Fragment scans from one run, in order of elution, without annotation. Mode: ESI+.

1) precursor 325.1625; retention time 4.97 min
- Strong, >20%: 325.1644
- Weak, <20%: 123.1156, 323.1818, 265.1425, 81.0689, 124.1267, 248.9498, 115.9602, 172.0177, 243.1605, 171.1471, 292.1968, 83.0091, 225.0576, 266.1434, 285.2786, 147.0500, 161.0834, 212.9610, 187.1682, 264.1673, 315.1156, 98.9816, 127.0379, 201.1108, 183.1340, 289.1422, 224.8828

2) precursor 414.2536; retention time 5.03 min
- Strong, >20%: 171.1383
- Weak, <20%: 127.1093, 412.2026, 166.0920, 352.1784, 229.1391, 294.2090, 171.0998, 173.1451, 221.0078, 349.0760, 391.1003, 89.0550, 177.1113, 277.0959, 392.1537, 390.7039, 103.0323, 295.1847, 372.6623, 134.0875, 412.2666, 240.0421, 357.2853, 195.9376, 230.1986, 305.2086, 376.1154, 211.0464, 367.0929

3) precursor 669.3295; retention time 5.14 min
- Strong, >20%: 357.1465, 437.2093
- Weak, <20%: 355.2661, 169.8639, 354.1219, 358.1502, 634.8240, 437.0970, 571.3513, 271.1138, 611.3470, 279.1962, 155.0540, 466.1231, 623.3702, 195.9570, 477.1680, 194.9261, 171.1303, 373.1363, 667.5339, 143.0072, 337.0392, 615.2639, 650.3289, 89.0607, 263.9605, 397.1130, 438.1904, 488.1398, 342.3000, 643.3232, 375.1609, 445.1114, 630.3278, 667.3889

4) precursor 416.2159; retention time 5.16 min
- Strong, >20%: 119.0845
- Weak, <20%: 135.0797, 120.0883, 391.1437, 409.1629, 416.2193, 107.0840, 111.0424, 373.1341, 136.0845

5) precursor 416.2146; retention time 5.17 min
- Strong, >20%: 119.0843
- Weak, <20%: 120.0877, 135.0776, 281.1370, 391.1506, 129.0552, 354.2506, 177.1233, 240.9873, 333.0379, 87.0414, 373.2738, 239.1620, 297.1514, 212.1519, 107.0856, 111.0428, 133.0639, 355.2044, 389.1883, 414.2025, 279.0211

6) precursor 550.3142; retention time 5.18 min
- Strong, >20%: 550.3151, 532.3067
- Weak, <20%: 533.2980, 476.2823, 373.2086, 493.2396, 534.3082, 473.2561, 131.0877, 397.2758, 511.7912, 529.3154, 532.1956, 494.3267, 542.9807, 317.1190, 95.0439, 411.2393, 501.2310, 145.1051, 194.8535, 247.1710, 281.1532, 491.2241, 333.7054, 543.3452, 313.1747, 315.2461, 331.7668, 433.1787, 538.8071, 143.0825, 232.1776, 433.2229, 530.2947, 535.3088

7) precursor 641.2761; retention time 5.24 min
- Strong, >20%: 641.2764, 639.2988, 199.1509, 581.2593
- Weak, <20%: 200.1534, 579.2767, 601.8071, 459.2318, 521.2388, 582.2500, 324.2581, 157.1023, 257.1873, 229.1686, 613.0846, 583.3346, 259.1692, 256.1060, 323.2585, 357.1441, 447.1309, 519.2782, 613.2101, 213.1433, 260.1728, 342.1769, 295.1895, 297.1147, 638.3320, 119.0823, 144.0895, 522.2270, 611.5826, 135.1175, 371.0172, 399.2041

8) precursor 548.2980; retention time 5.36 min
- Strong, >20%: 548.3055
- Weak, <20%: 433.2333, 110.0981, 189.1583, 233.1853, 486.5184, 498.1550, 420.1878, 443.1509, 531.2906, 93.0691, 223.0144, 89.0586, 87.0432, 356.0688, 410.0697, 411.1549, 517.2419, 530.2839, 167.0869, 126.0921, 304.2259, 352.2191, 283.1893, 546.1023, 411.2308, 436.2236, 545.3345, 287.2100, 546.3461, 491.2765, 343.1914, 353.1015, 387.1459

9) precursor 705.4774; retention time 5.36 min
- Strong, >20%: 357.2778, 358.2800
- Weak, <20%: 339.2697, 355.2585, 373.2691, 375.2912, 395.2114, 283.2027, 203.1766, 356.2745, 373.1448, 525.2930, 161.1296, 249.1865, 701.8684, 342.2320, 278.9752, 193.1212, 644.3559, 221.1607, 287.2055, 686.3605, 133.0839, 209.8445, 265.1383, 314.0246, 359.2743, 623.2828, 163.1142, 544.2593, 683.3667, 703.3687, 149.0610, 405.1784, 411.3246, 586.3526

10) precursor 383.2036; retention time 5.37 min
- Strong, >20%: 383.2020, 323.1764
- Weak, <20%: 185.1161, 381.2449, 351.1937, 98.9811, 205.1541, 143.1066, 365.2237, 367.2741, 303.2295, 324.1882, 377.1264, 263.1577, 339.2238, 124.0115, 327.1257, 313.1431

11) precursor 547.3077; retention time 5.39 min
- Strong, >20%: 547.3088
- Weak, <20%: 411.2452, 545.3090, 510.3490, 320.3640, 510.1094, 509.7648, 246.1233, 420.1753, 420.9746, 529.3387, 232.9825, 323.2699, 419.1906, 189.1671, 190.1096, 215.1767, 193.0323, 190.1678, 544.3241, 126.0931, 257.9399, 115.0549, 163.1514, 255.1939, 528.0961, 291.1814, 294.1341, 356.2423, 359.0500, 529.1099, 119.0877, 215.1270, 243.9482, 489.2141, 489.3215

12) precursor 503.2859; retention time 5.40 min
- Strong, >20%: 503.2836
- Weak, <20%: 440.1555, 435.1440, 463.1737, 501.3005, 336.3247, 145.1026, 441.2672, 459.1667, 247.0382, 260.1656, 117.9968, 381.1236, 487.3269, 189.0431, 417.1324, 458.1630, 352.0743, 468.0004, 89.0588, 156.1420, 265.2000, 407.2655, 484.7227, 171.1369, 418.1530, 437.1483, 133.0809, 147.1145, 371.1587, 376.7387, 427.2460, 466.8905, 183.1424, 209.1195, 222.9671

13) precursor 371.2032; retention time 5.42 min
- Strong, >20%: 371.2044
- Weak, <20%: 352.2318, 328.2099, 321.1286, 178.0463, 369.2278, 355.2596, 369.1768, 346.2017, 113.9935, 328.1229, 270.0891, 345.2135, 217.1120, 233.2274, 285.1095, 225.1285, 251.1666, 368.0642

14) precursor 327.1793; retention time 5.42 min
- Strong, >20%: 327.1763
- Weak, <20%: 106.9540, 127.1491, 85.0967, 123.0272, 98.9832, 125.1313, 307.1040, 119.0873, 159.0147, 325.1560, 209.1490, 233.1167, 317.1791, 325.1959

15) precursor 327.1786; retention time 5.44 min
- Strong, >20%: 327.1793
- Weak, <20%: 167.1473, 77.0029, 316.2230, 145.1061, 219.1236, 173.0389, 293.0505, 79.0487, 95.0855, 312.0174, 199.0469, 311.0750, 325.1534, 91.0516, 134.0161, 151.1460, 207.1786, 309.1917, 301.1210

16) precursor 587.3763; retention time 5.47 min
- Strong, >20%: 550.3553, 532.3433, 533.3546, 145.1004, 253.1915
- Weak, <20%: 584.2606, 551.3512, 548.3467, 159.1128, 213.1638, 379.2981, 569.3678, 558.0115, 136.0369, 241.1955, 185.1352, 552.3911, 227.9359, 161.1212, 426.0206, 150.0620, 584.4276, 123.1140, 170.1037, 203.1803, 254.2151, 105.0687, 122.1082, 143.0866, 159.0885, 269.1917, 309.2432, 305.2128, 255.2140, 514.3351, 251.1867

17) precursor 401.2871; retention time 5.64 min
- Strong, >20%: 401.2911
- Weak, <20%: 354.1970, 115.9592, 153.0540, 311.2095, 377.0031, 345.7262, 117.9596, 143.0109, 201.1766, 399.2715, 164.9296, 199.1639, 316.9995, 260.9980, 323.2314, 244.1018, 251.9172, 157.0861, 378.0066

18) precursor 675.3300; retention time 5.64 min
- Strong, >20%: 199.1687, 657.3154, 673.3200, 658.3231, 349.1778, 173.1280, 613.0211, 641.3095, 675.3290, 519.3094, 621.2930
- Weak, <20%: 372.1687, 658.2236, 395.4511, 566.3177, 307.0719, 413.1047, 557.3773, 200.1669, 496.5217, 639.2814, 616.3291, 639.3235, 672.4595, 385.1786, 603.4212, 613.4033, 80.0565, 398.2303, 661.1702, 90.0606, 161.1286, 611.3035, 147.0602, 214.1585, 632.2853

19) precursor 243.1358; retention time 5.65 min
- Strong, >20%: 243.1378, 222.1043

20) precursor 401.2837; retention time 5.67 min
- Strong, >20%: 401.2863
- Weak, <20%: 399.2386, 293.2512, 288.9220, 199.0605, 399.6967, 143.0069, 247.0731, 357.9898, 90.9475, 125.0208, 192.1802, 296.9379, 243.9439, 361.1754, 293.1417, 323.1849, 76.0402, 377.9988, 378.1452, 163.1461, 196.0861, 323.2780, 115.9596, 299.1631, 368.4086

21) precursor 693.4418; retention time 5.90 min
- Strong, >20%: 693.4419, 577.3043
- Weak, <20%: 690.4443, 637.3079, 689.4534, 691.4567, 124.0884, 357.2003, 610.9561, 624.6989, 146.1003, 211.1387, 690.4008, 581.4266, 691.3672, 273.2200, 635.3265, 650.4252, 691.2965, 581.7372, 686.8058, 203.0465, 317.2336, 514.2829, 667.4308, 337.9367, 328.9612, 508.2625, 515.3109, 556.2971, 637.3508, 453.2700, 505.2792, 674.4498, 199.0773, 440.8316

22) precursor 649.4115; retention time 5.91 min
- Strong, >20%: 649.4169
- Weak, <20%: 646.4192, 213.1893, 314.6799, 124.0853, 435.6617, 647.4112, 399.2068, 311.2477, 579.3997, 631.8777, 455.1279, 529.2961, 614.3631, 177.1038, 269.1388, 324.2410, 494.8778, 133.0913, 309.1851, 450.2341, 331.2539, 545.2943, 287.1976, 635.6914, 647.7244, 229.2005, 321.1611, 470.6891, 165.0341, 245.0462, 257.2220, 488.1464, 527.1211, 530.7609, 214.1918

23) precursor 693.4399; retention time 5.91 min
- Strong, >20%: 693.4394, 637.3273
- Weak, <20%: 690.4570, 515.3032, 691.4664, 635.3351, 145.1045, 216.0864, 185.7846, 353.3150, 397.2440, 484.2029, 691.4296, 198.9712, 407.3401, 133.1036, 349.2144, 240.8702, 213.1931, 636.3406, 555.3321, 159.1159, 309.1848, 186.1362, 255.2193, 454.2344, 247.1757, 271.2158, 315.2277, 577.3210, 212.2380, 331.2690, 437.1729, 691.3635, 131.0831, 577.2928

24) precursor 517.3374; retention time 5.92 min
- Strong, >20%: 517.3329
- Weak, <20%: 454.1744, 299.2014, 515.3425, 453.1875, 195.1041, 443.2653, 258.2410, 171.1329, 366.7446, 436.1774, 129.0708, 189.1630, 159.1125, 395.1305, 411.1001, 469.3023, 472.1735, 142.0439, 180.1004, 205.0115, 415.1498, 356.7173, 385.1786, 409.1138, 378.8170, 454.1344, 189.0031, 211.2132, 263.2090, 343.2137, 456.1411, 146.9807, 168.0022, 234.0277, 243.2092

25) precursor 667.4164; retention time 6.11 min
- Strong, >20%: 133.0837, 89.0579, 665.4243, 291.2370, 665.7589, 247.2081, 667.4147, 407.2082, 451.2235, 664.4363, 665.3669, 292.2361, 331.2474, 289.2024, 355.2325, 525.2995, 661.7197, 476.9705, 80.0520, 437.2088, 212.1420, 127.0720, 309.6923, 664.8649, 376.8920, 638.0898, 661.3857
- Weak, <20%: 655.6747, 166.0829, 435.2199, 243.2882, 399.7636, 448.9003, 171.0177, 341.2642, 606.3735

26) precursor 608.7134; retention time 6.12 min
- Strong, >20%: 89.0582, 221.1401, 155.0987, 133.0861, 188.1032, 229.1987, 210.1138, 451.2286, 551.2796, 603.0403, 606.7225, 144.0788, 127.1467, 177.1118
- Weak, <20%: 146.0910, 431.2401, 491.2638, 166.0899, 248.2098, 333.2169, 227.1995, 247.2023, 600.0666, 201.1678, 80.0535, 232.0472, 570.3161, 607.0662, 399.2578, 311.2004, 556.8112, 323.1850, 452.2455

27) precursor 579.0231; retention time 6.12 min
- Strong, >20%: 133.0852, 573.3382, 407.2048, 89.0570, 221.1396, 124.0802, 177.1102, 188.0998, 579.0159, 227.2009, 166.0855, 451.2234, 143.0715, 247.2068, 121.0628, 87.0410, 226.1225, 419.2209, 495.2550, 574.3452, 525.3007, 572.3599, 134.0870, 219.1286, 355.2377, 453.2950, 577.3278, 85.1005, 210.1195, 255.2729, 291.2244, 295.6949, 341.1995

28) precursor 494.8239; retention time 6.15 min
- Strong, >20%: 227.2005
- Weak, <20%: 228.2063, 133.0838, 486.3011, 89.0590, 492.9629, 210.1159, 486.8161, 487.3199, 359.2766, 333.1843, 121.0672, 395.2171, 85.0981, 155.1014, 183.1742, 229.2090, 271.2214, 87.0425, 215.0991, 353.3033, 257.1313, 399.4011, 441.3287, 127.1434, 177.1150, 188.1082, 279.6900, 429.1829

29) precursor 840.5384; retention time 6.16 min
- Strong, >20%: 840.5380
- Weak, <20%: 837.5038, 227.2005, 838.0066, 639.3527, 838.5099, 836.5897

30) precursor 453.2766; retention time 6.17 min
- Strong, >20%: 453.2759, 227.2008
- Weak, <20%: 133.0851, 89.0572, 228.2048, 177.1110, 450.7756, 85.1008, 87.0413, 450.2659, 219.1178, 451.7729, 83.0868, 451.2865

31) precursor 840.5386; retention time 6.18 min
- Strong, >20%: 840.5391
- Weak, <20%: 227.2012, 639.3561, 228.2038, 838.0087, 836.5886, 837.5773, 89.0584

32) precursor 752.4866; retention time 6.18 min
- Strong, >20%: 752.4865
- Weak, <20%: 749.9505, 749.4504, 551.3017, 227.2018, 750.4518

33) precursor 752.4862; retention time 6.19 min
- Strong, >20%: 752.4863
- Weak, <20%: 551.3046, 749.4529, 749.9506, 227.1986

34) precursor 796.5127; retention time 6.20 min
- Strong, >20%: 796.5136
- Weak, <20%: 595.3284, 227.2018, 792.5561, 228.2039, 793.4792

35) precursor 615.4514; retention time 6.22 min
- Strong, >20%: 227.2009
- Weak, <20%: 228.2044, 615.4513, 597.4208, 133.0856, 89.0586, 598.4255, 177.1125

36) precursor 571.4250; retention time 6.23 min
- Strong, >20%: 227.2009
- Weak, <20%: 228.2044, 553.3951, 571.4242, 554.3986, 89.0583, 133.0852

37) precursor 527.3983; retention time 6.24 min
- Strong, >20%: 227.2007
- Weak, <20%: 228.2040, 509.3678, 527.3962, 510.3718, 133.0849, 89.0585

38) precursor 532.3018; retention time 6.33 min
- Strong, >20%: 532.3041
- Weak, <20%: 529.3161, 529.8158, 514.2856, 177.1121, 530.3343, 133.1040, 213.1759, 411.2728, 507.8713, 512.3365, 513.4985, 160.1060, 169.1238, 131.0691, 220.1035, 362.2473, 93.0698, 291.2306, 199.1239, 529.6544, 105.0754, 289.1861, 420.1784, 516.3010, 85.0991, 124.0770, 147.0791, 187.1391, 227.1937, 409.3023, 89.0610, 191.0957, 530.2468, 291.2789, 529.3753

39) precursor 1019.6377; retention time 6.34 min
- Strong, >20%: 510.3213, 492.3109, 511.3246, 493.3121
- Weak, <20%: 512.3364, 494.3217, 175.1479, 218.0791, 344.1842, 161.1315, 321.2588, 136.0375, 339.2665, 231.1748, 177.1265, 215.1767, 191.1431, 135.1205, 154.0470, 201.1673, 330.1692, 397.2192, 513.3300, 185.1314

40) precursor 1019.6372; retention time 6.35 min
- Strong, >20%: 510.3223, 492.3125, 511.3222, 493.3124
- Weak, <20%: 1019.6350, 177.1276, 512.3314, 236.0878, 136.0393, 339.2676, 494.3061, 218.0804, 135.1154, 154.0507, 321.2587, 264.1260, 227.1774, 316.1531, 191.1386, 250.1004, 203.1796, 295.2454, 510.2355, 104.9864, 344.1929, 614.2404, 330.1696, 373.2312, 147.1170, 173.1350, 332.1773

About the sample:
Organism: Homo sapiens
MS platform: maXis
Study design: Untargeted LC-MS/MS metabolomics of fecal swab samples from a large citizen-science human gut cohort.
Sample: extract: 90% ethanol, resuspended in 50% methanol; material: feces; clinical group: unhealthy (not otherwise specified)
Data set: AmericanGut3K dataset
Accession: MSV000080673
